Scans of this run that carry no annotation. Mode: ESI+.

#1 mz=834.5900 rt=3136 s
m/z, 相対強度
184.0586, 999
185.0305, 206
186.0208, 73
227.1385, 86
309.2618, 145
649.5308, 113
747.5520, 52

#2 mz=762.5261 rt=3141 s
m/z, 相対強度
184.0729, 999
185.0764, 309
186.0772, 300
187.0808, 46

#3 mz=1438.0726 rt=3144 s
m/z, 相対強度
705.7230, 278
706.6480, 628
720.6835, 81
732.6716, 999
733.6454, 162
746.6808, 125
889.8348, 36
915.7170, 409
916.7527, 164

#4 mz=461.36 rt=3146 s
m/z, 相対強度
99.1296, 488
141.1279, 796
149.0071, 165
155.1472, 646
289.1311, 960
303.1477, 999
307.2236, 455
321.2256, 358
415.3724, 37
443.4647, 253

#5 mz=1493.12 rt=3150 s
m/z, 相対強度
732.6561, 408
733.6349, 890
734.6183, 806
735.6207, 354
747.6399, 130
758.6523, 354
759.6724, 999
760.6609, 961
761.6456, 444
774.6511, 146

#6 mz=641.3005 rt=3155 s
m/z, 相対強度
267.2559, 507
340.0208, 235
353.3311, 58
585.3851, 129
622.7962, 87
624.1347, 999

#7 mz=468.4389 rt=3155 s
m/z, 相対強度
311.2936, 121
328.3202, 144
368.3513, 629
412.3777, 27
468.4399, 999

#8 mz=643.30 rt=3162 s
m/z, 相対強度
267.2569, 465
268.2799, 128
269.3150, 166
340.0637, 87
341.0793, 72
342.1393, 117
624.8915, 61
625.6594, 314
626.3055, 999

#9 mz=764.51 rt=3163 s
m/z, 相対強度
95.0851, 32
124.9996, 44
184.0731, 999
227.2003, 159
255.2316, 127
283.2628, 177
623.5026, 141

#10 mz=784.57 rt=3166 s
m/z, 相対強度
184.0465, 999
185.0457, 258
186.0681, 101

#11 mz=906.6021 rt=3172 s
m/z, 相対強度
227.2632, 154
308.2553, 163
309.2876, 999
310.3057, 458
721.6978, 153
846.7696, 254
847.6234, 281
872.7235, 217
888.7079, 933
889.7239, 248

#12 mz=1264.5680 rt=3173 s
m/z, 相対強度
307.2755, 522
308.2795, 268
309.2405, 999
310.2927, 783
574.6945, 150
736.6655, 110
782.8411, 460
783.7354, 186
899.8672, 338
1246.9307, 283

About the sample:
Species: Homo sapiens
MS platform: LTQ Orbitrap Velos
Preparation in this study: MPLEx chloroform/methanol extraction, lipid (organic) phase analysed by LC-MS/MS on LTQ Orbitrap Velos, HSS T3 column, positive mode.
Run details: time: 24 h; extract: MPLEx chloroform phase (lipids); material: primary human microvascular endothelial cells; method: lipidomics, positive mode, HSS T3 column, LTQ Orbitrap Velos; treatment: mock infection
Dataset: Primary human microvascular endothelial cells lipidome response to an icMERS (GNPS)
